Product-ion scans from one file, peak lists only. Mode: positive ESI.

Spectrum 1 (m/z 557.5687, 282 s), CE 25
[217.0821, 100]
[245.0771, 90]
[181.0609, 17]
[199.0717, 15]
[88.0395, 10]
[316.1142, 7]
[246.0803, 7]
[248.1606, 6]
[218.0855, 6]
[335.1929, 5]
[185.0556, 5]
[173.0918, 5]
[102.0548, 5]
[448.7149, 4]
[84.0443, 4]
[204.0863, 4]
[541.7461, 4]
[129.1022, 3]
[476.9778, 3]
[435.0167, 3]
[147.1128, 3]
[449.2170, 3]
[482.1144, 3]
[399.1879, 3]
[200.0553, 3]
[154.0501, 3]
[327.1182, 3]
[327.9920, 2]

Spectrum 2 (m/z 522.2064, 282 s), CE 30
[303.0950, 100]
[292.0476, 12]
[286.0680, 6]
[274.0370, 6]
[276.0751, 6]
[403.0185, 5]
[170.8499, 5]
[114.0662, 5]
[93.9188, 5]
[128.8462, 4]
[187.8455, 4]
[68.9381, 4]
[210.0714, 4]
[129.1023, 4]
[281.9347, 4]
[275.0218, 4]
[386.1890, 4]
[297.7161, 4]
[315.0237, 3]

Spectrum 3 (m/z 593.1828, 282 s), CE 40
[176.0435, 100]
[308.0865, 3]
[154.0618, 1]
[285.0119, 1]
[159.9116, 1]
[188.7788, 1]
[53.9104, 1]
[564.3762, 1]
[183.8598, 1]
[152.1829, 1]
[222.8013, 1]
[96.8747, 1]
[311.3752, 1]
[547.3970, 1]
[280.9947, 1]

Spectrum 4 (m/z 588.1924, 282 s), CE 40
[176.0435, 100]
[303.0959, 36]
[127.0393, 35]
[286.0927, 12]
[286.0706, 6]
[169.0588, 4]
[210.0193, 4]
[270.9360, 4]
[173.0717, 3]
[151.1654, 3]
[93.9019, 3]
[243.9576, 3]
[181.8533, 3]
[327.8985, 3]
[546.6066, 3]
[560.5397, 3]
[384.8968, 3]
[183.0634, 3]
[323.8438, 3]
[124.9951, 3]
[356.3933, 3]
[213.2477, 2]

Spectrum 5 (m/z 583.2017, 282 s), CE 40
[303.0952, 100]
[286.0685, 19]
[276.0542, 12]
[123.0527, 9]
[152.0318, 7]
[258.0737, 6]
[169.0582, 6]
[176.0430, 6]
[275.0705, 5]
[330.7480, 4]
[56.9330, 4]
[425.7349, 4]
[128.8809, 4]
[167.0933, 4]
[344.1488, 4]
[370.2670, 3]
[159.8469, 2]

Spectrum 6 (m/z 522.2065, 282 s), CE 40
[303.0953, 100]
[286.0685, 17]
[123.0528, 10]
[276.0752, 9]
[258.0651, 6]
[169.0582, 6]
[152.0314, 5]
[178.2272, 5]
[242.1005, 5]
[277.1035, 4]
[151.0478, 4]
[403.0208, 4]
[414.1092, 3]
[50.9087, 3]
[292.0483, 3]
[285.0847, 3]
[136.1029, 3]
[94.0711, 3]
[101.9510, 3]
[429.1363, 3]
[110.0709, 2]
[268.0579, 2]
[136.9187, 2]
[104.8596, 2]
[501.4765, 1]
[346.1958, 1]

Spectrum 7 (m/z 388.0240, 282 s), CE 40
[258.0289, 100]
[240.0183, 96]
[303.9803, 55]
[242.0338, 21]
[224.0233, 17]
[135.0080, 15]
[321.9908, 15]
[242.0106, 8]
[109.0763, 8]
[116.9974, 7]
[266.0455, 7]
[222.0082, 6]
[322.9744, 6]
[285.9699, 6]
[284.0573, 6]
[261.0054, 6]
[282.0406, 5]
[260.0204, 5]
[153.0186, 4]
[272.0448, 4]
[261.0287, 4]
[258.9885, 4]
[210.1600, 4]
[110.0796, 3]
[126.1028, 3]
[98.9867, 3]
[152.0709, 3]
[70.0654, 3]

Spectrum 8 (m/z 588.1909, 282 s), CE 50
[176.0430, 100]
[127.0389, 9]
[303.0938, 8]
[210.0190, 8]
[262.8186, 6]
[134.9249, 6]
[179.8472, 5]
[213.8106, 5]
[103.0521, 5]
[116.9522, 5]
[522.1857, 5]
[159.0509, 4]

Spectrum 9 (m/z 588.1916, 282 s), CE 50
[176.0431, 100]
[127.0392, 26]
[303.0946, 11]
[151.0475, 5]
[134.0325, 4]
[74.0070, 4]
[112.0506, 4]
[70.0651, 4]
[210.0188, 4]
[584.8320, 4]
[77.9323, 4]
[84.0809, 4]
[445.1135, 4]
[123.0530, 4]
[184.9392, 4]
[506.4330, 4]
[486.7713, 3]
[264.9504, 2]
[382.7014, 2]
[70.9307, 2]
[154.0749, 2]

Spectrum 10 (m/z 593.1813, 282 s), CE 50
[176.0429, 100]
[227.8881, 7]
[419.2130, 7]
[315.6672, 7]
[474.3052, 7]
[268.8461, 6]
[275.1041, 6]
[328.7831, 6]
[301.2612, 5]
[97.9837, 4]
[170.8771, 4]
[54.8977, 3]

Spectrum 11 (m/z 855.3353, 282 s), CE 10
[402.1871, 100]
[204.0867, 15]
[366.1397, 5]
[564.2412, 4]
[308.0851, 2]
[303.0957, 2]
[176.0434, 2]
[186.0764, 2]
[821.5551, 2]
[71.0117, 2]
[757.8861, 2]
[198.8761, 1]
[370.0034, 1]
[451.8243, 1]
[185.9094, 1]
[780.0504, 1]
[377.9083, 1]
[545.9857, 1]
[578.8326, 1]
[635.1121, 1]
[200.7904, 1]
[445.7221, 1]
[361.9012, 1]
[563.2316, 1]
[752.8574, 1]
[99.9007, 1]
[731.5589, 1]
[102.0161, 1]

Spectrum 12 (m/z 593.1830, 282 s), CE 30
[176.0434, 100]
[308.0862, 28]
[195.8164, 3]
[549.7887, 3]
[341.1016, 3]
[389.8982, 3]
[459.2397, 3]
[422.4733, 3]
[308.1538, 3]
[425.3647, 3]
[576.5835, 3]
[498.8477, 3]
[556.1662, 2]
[335.9496, 2]
[352.7443, 2]
[138.0954, 2]
[198.0061, 2]

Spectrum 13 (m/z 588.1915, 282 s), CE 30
[303.0952, 100]
[176.0431, 100]
[308.0849, 35]
[127.0391, 21]
[286.0919, 14]
[286.0696, 7]
[417.9737, 6]
[243.9573, 5]
[421.7965, 5]
[296.8493, 5]
[328.0015, 5]
[461.2344, 5]
[375.9743, 5]
[527.0273, 5]
[51.9331, 5]
[61.9883, 5]
[403.3083, 5]
[392.9568, 5]
[393.1348, 5]
[511.3289, 4]
[404.8835, 4]
[68.0272, 4]

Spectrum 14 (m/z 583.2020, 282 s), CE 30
[303.0956, 100]
[178.2277, 8]
[286.0695, 6]
[275.0705, 5]
[176.0435, 3]
[186.0761, 2]
[293.0808, 2]
[428.3954, 2]
[61.9432, 2]
[222.0521, 2]
[340.0029, 2]
[172.0696, 2]
[345.1262, 2]
[456.3294, 2]
[444.1829, 2]
[111.1334, 2]
[59.0437, 2]
[105.1282, 1]

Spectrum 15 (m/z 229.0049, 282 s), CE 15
[201.0100, 100]
[158.9882, 18]
[186.9831, 13]
[229.0049, 10]
[182.9993, 5]
[183.1129, 3]
[187.0538, 3]
[224.0233, 2]
[168.9727, 2]
[150.0552, 2]
[140.9777, 2]
[118.0323, 2]
[86.0966, 2]
[70.0653, 1]
[211.1078, 1]
[118.0862, 1]
[178.2249, 1]

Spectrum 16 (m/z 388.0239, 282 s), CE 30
[303.9804, 100]
[240.0184, 75]
[285.9698, 74]
[222.0078, 38]
[282.0403, 33]
[211.1444, 30]
[212.1485, 21]
[264.0297, 20]
[266.0453, 17]
[242.0100, 17]
[346.0024, 13]
[327.9914, 11]
[258.0284, 9]
[248.0348, 8]
[321.9910, 8]
[267.9593, 7]
[239.9946, 7]
[203.9972, 6]
[304.9645, 6]
[116.9974, 5]
[364.0131, 5]
[82.0654, 5]
[114.0664, 4]
[283.0005, 4]
[212.0919, 4]
[89.0601, 4]
[135.0082, 3]
[177.0300, 3]

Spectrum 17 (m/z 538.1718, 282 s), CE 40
[276.0758, 100]
[258.0653, 69]
[275.0708, 64]
[276.0550, 47]
[218.0703, 28]
[293.0814, 28]
[200.0597, 14]
[228.0548, 14]
[364.1187, 14]
[446.1606, 12]
[164.0234, 11]
[294.0653, 7]
[146.0127, 5]
[240.0546, 5]
[420.1083, 5]
[337.0713, 5]
[210.0441, 4]
[258.0443, 4]
[374.1026, 3]
[347.0919, 3]
[222.0442, 2]
[234.0439, 2]
[294.0860, 2]
[236.0810, 2]
[319.0609, 1]
[128.0022, 1]

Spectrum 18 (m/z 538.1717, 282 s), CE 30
[276.0757, 100]
[258.0651, 63]
[446.1603, 54]
[275.0706, 42]
[364.1184, 35]
[538.1712, 23]
[337.0713, 19]
[293.0812, 18]
[520.1610, 13]
[276.0553, 13]
[420.1083, 12]
[490.1501, 11]
[408.1082, 9]
[374.1029, 7]
[494.1815, 6]
[319.0607, 6]
[218.0701, 5]
[347.0921, 4]
[429.1339, 4]
[294.0861, 2]
[402.1702, 2]
[355.0819, 2]
[386.1240, 1]
[200.0595, 1]
[228.0546, 1]
[464.0981, 1]

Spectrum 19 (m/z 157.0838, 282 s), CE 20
[115.9644, 100]
[157.0837, 81]
[133.9748, 21]
[92.9484, 16]
[74.9378, 12]
[142.0780, 5]
[129.0701, 4]
[111.0555, 4]
[139.0030, 3]
[113.9638, 3]
[56.9649, 3]
[112.9763, 3]
[90.9478, 3]
[97.0286, 3]
[113.9870, 2]
[110.9588, 2]
[114.0664, 2]
[129.9798, 2]
[97.0649, 2]
[139.0392, 2]
[140.0708, 2]
[130.0653, 1]
[131.9743, 1]
[111.0805, 1]
[111.0442, 1]
[114.9651, 1]
[139.0755, 1]

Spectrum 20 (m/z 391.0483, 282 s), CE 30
[293.0806, 100]
[311.0912, 65]
[249.0907, 48]
[175.1225, 33]
[275.0700, 18]
[166.0171, 12]
[184.0277, 11]
[267.1014, 10]
[149.0228, 9]
[329.0477, 9]
[294.0841, 9]
[329.1017, 7]
[164.9200, 7]
[148.1116, 7]
[231.0804, 6]
[312.0945, 6]
[391.0482, 5]
[312.0368, 5]
[247.0751, 4]
[294.0259, 4]
[250.0941, 4]
[347.0581, 4]
[346.0266, 4]
[251.9105, 3]
[216.1016, 3]
[265.0857, 3]
[176.1259, 2]
[148.0065, 2]

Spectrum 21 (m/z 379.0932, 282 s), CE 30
[276.0547, 100]
[275.0707, 67]
[293.0814, 26]
[294.0653, 25]
[258.0441, 10]
[234.0441, 8]
[222.0441, 6]
[294.0418, 5]
[203.1182, 4]
[203.0553, 3]
[209.9962, 3]
[226.9989, 3]
[116.0019, 2]
[129.0548, 2]
[185.0810, 1]
[204.0334, 1]
[248.0592, 1]
[141.0547, 1]

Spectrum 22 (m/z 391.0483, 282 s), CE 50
[166.0171, 100]
[184.0278, 81]
[249.0908, 19]
[231.0802, 18]
[148.1117, 18]
[148.0065, 18]
[247.0751, 17]
[56.9643, 16]
[175.1225, 12]
[220.0641, 11]
[293.0806, 10]
[149.0229, 9]
[238.0748, 8]
[229.0645, 7]
[202.0383, 6]
[223.9839, 6]
[265.0857, 5]
[168.0329, 5]
[222.0799, 4]
[167.0206, 4]
[138.0222, 4]
[185.0312, 4]
[204.0694, 4]
[275.0701, 4]
[156.0328, 3]
[164.9201, 3]
[164.1065, 3]
[216.1014, 3]

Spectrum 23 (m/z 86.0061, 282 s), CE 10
[86.0061, 100]
[58.9952, 2]

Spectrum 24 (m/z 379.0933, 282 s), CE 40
[276.0548, 100]
[294.0654, 32]
[234.0442, 26]
[275.0708, 21]
[258.0443, 20]
[116.0022, 12]
[248.0599, 12]
[134.0128, 11]
[222.0440, 9]
[160.0284, 8]
[252.0549, 7]
[209.9964, 7]
[230.0491, 6]
[142.0179, 6]
[97.9916, 5]
[293.0814, 5]
[203.1183, 4]
[226.9991, 4]
[208.0287, 3]
[204.0336, 3]
[240.0549, 3]
[170.0126, 3]
[193.0176, 2]
[312.0763, 2]
[129.0548, 2]
[207.0333, 1]
[84.0810, 1]
[188.0237, 1]

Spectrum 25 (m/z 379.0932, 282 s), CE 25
[275.0707, 100]
[276.0548, 73]
[293.0814, 44]
[294.0652, 14]
[294.0416, 10]
[258.0441, 8]
[337.0714, 4]
[203.0555, 4]
[290.0353, 2]
[379.0885, 2]
[203.0916, 2]
[234.0442, 2]
[222.0440, 2]
[319.0607, 2]
[226.9993, 2]
[185.0812, 1]
[203.1184, 1]

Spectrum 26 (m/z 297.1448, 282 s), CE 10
[297.1446, 100]
[297.0829, 4]
[297.1819, 4]
[297.0531, 2]
[297.1052, 1]

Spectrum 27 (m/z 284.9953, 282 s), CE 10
[284.9952, 100]
[205.0382, 3]
[164.9204, 2]
[223.0490, 1]
[266.9845, 1]

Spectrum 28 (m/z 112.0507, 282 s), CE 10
[112.0508, 100]
[95.0243, 1]

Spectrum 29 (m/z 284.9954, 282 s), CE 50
[56.9647, 100]
[133.0171, 89]
[172.9427, 58]
[115.0066, 39]
[151.0277, 24]
[128.9858, 21]
[190.9533, 21]
[146.9964, 18]
[154.9321, 17]
[205.0383, 12]
[100.9909, 8]
[110.9753, 8]
[159.0328, 7]
[187.0277, 7]
[136.9215, 6]
[103.0065, 6]
[165.0070, 5]
[70.0650, 3]
[177.0433, 3]
[81.0698, 3]
[121.0171, 3]
[223.0490, 3]
[100.0755, 3]
[119.0015, 3]
[131.0014, 3]
[57.0698, 3]
[84.0807, 2]
[169.0171, 2]

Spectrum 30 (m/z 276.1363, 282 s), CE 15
[100.1123, 100]
[276.1362, 63]
[115.0756, 3]
[184.0525, 2]

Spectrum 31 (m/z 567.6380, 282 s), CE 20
[385.0859, 100]
[282.0513, 10]
[160.0431, 7]
[291.0563, 7]
[349.0860, 6]
[190.0502, 3]
[208.0428, 3]
[122.0601, 2]
[563.0960, 2]
[366.1123, 2]
[355.0774, 2]
[114.0008, 2]
[416.1046, 1]
[331.0609, 1]
[377.0735, 1]

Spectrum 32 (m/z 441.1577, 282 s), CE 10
[114.0655, 100]

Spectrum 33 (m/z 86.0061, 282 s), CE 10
[86.0061, 100]
[58.9952, 2]

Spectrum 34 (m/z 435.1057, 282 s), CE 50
[158.0434, 100]
[184.0036, 51]
[136.0614, 34]
[108.0415, 13]
[208.9991, 10]
[218.0520, 9]
[248.9943, 7]
[207.9914, 6]
[252.9890, 4]
[194.0520, 4]
[152.0313, 4]
[222.9606, 4]
[159.0466, 3]
[176.0415, 3]
[137.0592, 3]
[70.0646, 2]
[185.0112, 2]
[85.0279, 2]
[84.0801, 2]
[139.0235, 2]
[98.0594, 2]
[190.9888, 2]
[212.0915, 1]
[240.9716, 1]
[218.9952, 1]

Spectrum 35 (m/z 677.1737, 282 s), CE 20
[350.0817, 100]
[174.0511, 30]

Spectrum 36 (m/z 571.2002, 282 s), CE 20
[154.0613, 100]
[286.1036, 11]
[112.0507, 3]
[178.2279, 3]

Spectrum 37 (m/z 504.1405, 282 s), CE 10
[504.1402, 100]
[406.0120, 3]
[456.1188, 2]
[414.0715, 2]
[277.1148, 1]

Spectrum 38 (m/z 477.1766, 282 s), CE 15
[477.1764, 100]
[347.1132, 4]
[459.1670, 4]
[290.0353, 3]
[276.0761, 3]
[417.0323, 3]
[358.1615, 2]
[388.1285, 2]
[249.1082, 1]
[258.0653, 1]
[459.2054, 1]
[231.0976, 1]

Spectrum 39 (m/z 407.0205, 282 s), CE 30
[309.0532, 100]
[247.0527, 98]
[260.1028, 57]
[265.0632, 49]
[278.1134, 39]
[291.0426, 34]
[263.0476, 30]
[235.0526, 20]
[248.0367, 19]
[310.0562, 13]
[248.0562, 11]
[231.1131, 11]
[245.0372, 11]
[230.1024, 10]
[265.0857, 8]
[264.0546, 7]
[266.0675, 7]
[221.0961, 6]
[328.0147, 5]
[306.9769, 5]
[261.1067, 5]
[246.0447, 4]
[171.0626, 4]
[308.9716, 4]
[309.9981, 4]
[127.0388, 4]
[232.1080, 4]
[292.0457, 4]

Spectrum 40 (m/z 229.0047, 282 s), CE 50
[158.9881, 100]
[116.9663, 33]
[115.9823, 15]
[56.9649, 10]
[70.0652, 7]
[140.9774, 6]
[80.9451, 5]
[84.0445, 5]
[98.9558, 4]
[84.9599, 4]
[72.0809, 4]
[168.9722, 2]
[190.9343, 2]
[142.0863, 2]
[84.0807, 2]
[55.0542, 2]
[91.0542, 2]
[86.0964, 1]
[67.0542, 1]
[85.0284, 1]
[102.9703, 1]

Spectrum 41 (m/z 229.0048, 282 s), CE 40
[158.9881, 100]
[115.9823, 11]
[70.0653, 7]
[116.9663, 6]
[56.9649, 6]
[140.9775, 6]
[168.9725, 5]
[84.9599, 4]
[72.0810, 3]
[142.0863, 3]
[84.0444, 2]
[182.9993, 2]
[190.9344, 2]
[86.0965, 2]
[200.9190, 1]
[158.0039, 1]
[151.0390, 1]
[81.0699, 1]
[84.0808, 1]
[98.9558, 1]

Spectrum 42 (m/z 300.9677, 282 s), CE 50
[130.9789, 100]
[148.9894, 32]
[116.9632, 20]
[90.9476, 10]
[72.9370, 7]
[138.0225, 7]
[85.0283, 6]
[56.9647, 6]
[134.9738, 5]
[156.0330, 5]
[146.9740, 3]
[193.0649, 3]
[84.0806, 2]
[172.9427, 2]
[221.0107, 2]
[55.9343, 2]
[81.0696, 2]
[197.8907, 2]
[172.9894, 2]
[131.9820, 1]
[95.0852, 1]
[265.0494, 1]
[144.9581, 1]
[283.0604, 1]
[67.0539, 1]
[57.0333, 1]
[70.0649, 1]
[93.0696, 1]

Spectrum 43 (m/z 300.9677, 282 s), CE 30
[221.0107, 100]
[130.9789, 58]
[148.9894, 23]
[203.0001, 20]
[221.0960, 9]
[116.9633, 6]
[222.0137, 5]
[85.0283, 4]
[175.0051, 4]
[133.9661, 3]
[180.8943, 2]
[134.9738, 2]
[131.9868, 2]
[228.9557, 2]
[151.9765, 2]
[164.9204, 1]
[283.0604, 1]
[158.0022, 1]
[265.0497, 1]
[84.0805, 1]
[172.9894, 1]

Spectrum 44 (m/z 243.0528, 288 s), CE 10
[180.0627, 100]
[213.0423, 18]
[243.0527, 14]
[179.0548, 10]
[197.0654, 10]
[167.0550, 8]
[212.0525, 8]
[114.0656, 2]
[225.0740, 2]
[177.0532, 1]

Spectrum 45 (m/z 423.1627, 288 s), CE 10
[423.1626, 100]
[284.9139, 3]
[405.1498, 2]
[406.0796, 2]
[363.0171, 2]
[61.0390, 2]

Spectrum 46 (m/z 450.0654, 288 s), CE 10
[450.0677, 100]
[243.9953, 4]
[262.0067, 3]
[361.0660, 2]
[404.0561, 1]
[354.3562, 1]
[425.4308, 1]
[220.8209, 1]
[69.8816, 1]
[344.0643, 1]
[363.3195, 1]
[279.2148, 1]
[64.9268, 1]

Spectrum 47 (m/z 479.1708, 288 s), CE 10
[114.0663, 100]
[479.1664, 6]
[366.1111, 3]
[385.0856, 3]
[303.0467, 2]
[399.0275, 2]
[400.0334, 1]
[349.0845, 1]
[178.2248, 1]
[201.9841, 1]

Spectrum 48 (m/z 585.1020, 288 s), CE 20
[224.0007, 100]
[382.0223, 86]
[585.1020, 20]
[400.0329, 18]
[409.0698, 8]
[434.0384, 6]
[266.0113, 5]
[318.0271, 3]
[465.0594, 3]
[364.0118, 3]
[258.0063, 2]
[278.0114, 2]
[242.0113, 1]
[294.0062, 1]
[279.9907, 1]

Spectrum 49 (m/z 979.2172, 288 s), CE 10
[366.1126, 100]
[349.0860, 19]
[731.2169, 6]
[160.0431, 4]
[388.0952, 2]

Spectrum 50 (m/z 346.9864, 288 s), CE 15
[304.9644, 100]
[346.9863, 60]
[322.9751, 41]
[286.9534, 11]
[323.9353, 10]
[267.0073, 8]
[171.0630, 5]
[285.0150, 5]
[216.0986, 4]
[266.9933, 4]
[301.0494, 2]
[318.9792, 2]
[187.1447, 2]
[319.0600, 2]
[341.9465, 2]
[223.9998, 2]
[336.9913, 2]
[243.9782, 2]
[160.9929, 1]
[305.9683, 1]
[327.9808, 1]
[221.0238, 1]

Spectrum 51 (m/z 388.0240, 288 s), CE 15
[346.0020, 100]
[327.9916, 58]
[364.0126, 33]
[211.1443, 20]
[388.0245, 20]
[212.1481, 14]
[346.9619, 12]
[346.9858, 11]
[303.9792, 7]
[285.9700, 7]
[364.9740, 6]
[212.0917, 4]
[371.2279, 4]
[256.1043, 4]
[257.0613, 4]
[282.0404, 4]
[264.0300, 3]
[285.0162, 3]
[267.0063, 3]
[114.0661, 3]
[308.1082, 3]
[364.9977, 2]
[347.0092, 2]
[267.9600, 2]
[378.0302, 2]
[308.0666, 2]
[212.8254, 1]
[89.0600, 1]

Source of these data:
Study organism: Homo sapiens
Dataset: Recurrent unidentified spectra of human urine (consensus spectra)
